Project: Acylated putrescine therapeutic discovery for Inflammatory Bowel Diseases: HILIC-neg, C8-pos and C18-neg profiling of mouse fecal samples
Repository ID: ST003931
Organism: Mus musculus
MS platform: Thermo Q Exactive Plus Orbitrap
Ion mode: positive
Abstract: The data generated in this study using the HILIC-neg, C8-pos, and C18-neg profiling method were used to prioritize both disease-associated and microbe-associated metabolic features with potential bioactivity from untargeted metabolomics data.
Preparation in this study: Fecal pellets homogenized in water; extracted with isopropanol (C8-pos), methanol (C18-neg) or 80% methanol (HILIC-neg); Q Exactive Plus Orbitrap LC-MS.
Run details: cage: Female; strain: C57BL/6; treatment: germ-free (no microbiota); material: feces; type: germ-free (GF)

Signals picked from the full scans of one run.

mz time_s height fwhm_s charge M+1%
536.503 477 2.3e5 4 1 35
698.556 477 1.3e6 3 1 44
837.943 477 2.7e5 7 - -
447.360 477 2.6e5 6 - -
1013.751 477 4.8e5 9 1 70
488.433 477 2.7e5 7 - -
395.367 478 7.5e5 4 1 33
655.229 478 4.6e5 7 - -
692.618 478 2.8e5 6 - -
691.753 478 2.7e5 7 - -
852.618 478 2.2e5 6 1 66
759.894 478 8.9e5 7 3 126
734.629 478 6.5e5 7 1 48
644.223 478 5.5e5 8 - -
746.221 478 4.9e5 8 - -
442.405 478 2.2e5 5 - -
574.680 478 7.7e5 10 - -
632.965 478 5.2e5 7 2 102
643.972 478 4.2e5 8 2 115
516.143 478 3.1e5 5 - -
824.270 478 2.5e5 8 - -
633.216 478 7.3e5 7 2 41
574.429 479 6.7e5 8 2 95
745.887 479 8.9e5 9 - -
621.959 479 7.2e5 6 - -
738.504 479 4.9e5 4 1 46
823.267 479 4.1e5 7 - -
698.512 479 3.2e5 4 1 51
838.611 479 2.8e5 4 - -
680.746 479 2.8e5 8 2 55
622.210 479 7.4e5 7 - -
475.378 479 2.4e5 4 1 32
563.423 479 6.9e5 7 - -
611.454 480 6.1e5 7 - -
809.595 480 2.6e5 7 - -
411.362 480 9.4e5 5 1 31
719.569 480 8.4e5 4 1 47
306.277 480 7.8e5 30 1 20
560.504 480 7.4e5 4 1 36
823.602 480 5.3e5 6 1 16
838.277 480 3.8e5 6 - -
622.711 480 3.5e5 5 - -
575.181 480 3.2e5 8 - -
745.218 480 1.0e6 9 - -
563.673 480 7.5e5 7 2 39
689.559 480 5.5e5 4 1 47
563.924 480 5.5e5 7 - -
622.461 480 5.2e5 6 - -
636.496 480 3.7e5 4 1 43
823.936 480 3.5e5 6 - -
515.892 480 2.7e5 5 - -
932.630 480 2.3e5 3 1 40
808.592 481 5.3e5 7 - -
552.415 482 5.7e5 7 2 94
278.245 482 4.0e5 29 - -
582.486 482 2.9e5 5 - -
611.203 482 8.0e5 9 2 48
552.667 482 7.6e5 7 2 35
716.871 482 4.7e5 10 - -
550.417 482 4.2e5 8 - -
669.991 482 3.3e5 6 - -
361.327 482 3.0e5 28 - -
702.651 482 2.7e5 3 1 59
610.953 482 6.3e5 8 - -
808.926 482 5.8e5 7 3 94
793.916 482 5.5e5 8 - -
743.677 482 2.3e5 3 1 50
600.197 483 8.8e5 9 - -
731.881 483 2.5e5 7 - -
669.489 483 2.2e5 7 - -
638.608 483 8.1e5 4 1 45
588.939 483 6.1e5 9 1 24
541.409 483 4.2e5 9 2 83
659.235 483 2.2e5 8 - -
794.251 483 7.4e5 9 3 82
599.946 483 6.6e5 9 2 97
665.655 483 6.6e5 3 1 50
754.537 483 3.1e5 4 1 48
669.740 484 4.0e5 8 2 42
600.698 484 3.1e5 9 - -
541.660 484 6.4e5 7 - -
647.476 484 4.3e5 7 - -
658.733 485 4.6e5 6 - -
658.984 485 3.8e5 9 - -
716.537 485 9.6e5 6 - -
658.483 485 2.8e5 10 - -
589.190 485 8.6e5 8 - -
578.685 485 3.0e5 9 - -
488.410 485 2.3e5 6 1 34
449.375 485 7.6e5 4 1 36
647.977 485 4.6e5 7 - -
579.517 485 3.2e5 10 - -
779.241 486 7.4e5 8 3 122
530.654 486 6.0e5 8 2 32
530.403 486 4.6e5 9 2 91
648.228 486 2.6e5 8 - -
589.441 486 5.9e5 8 - -
445.423 486 4.8e5 5 1 19
589.692 486 3.7e5 8 - -
1042.772 486 3.2e5 9 2 116
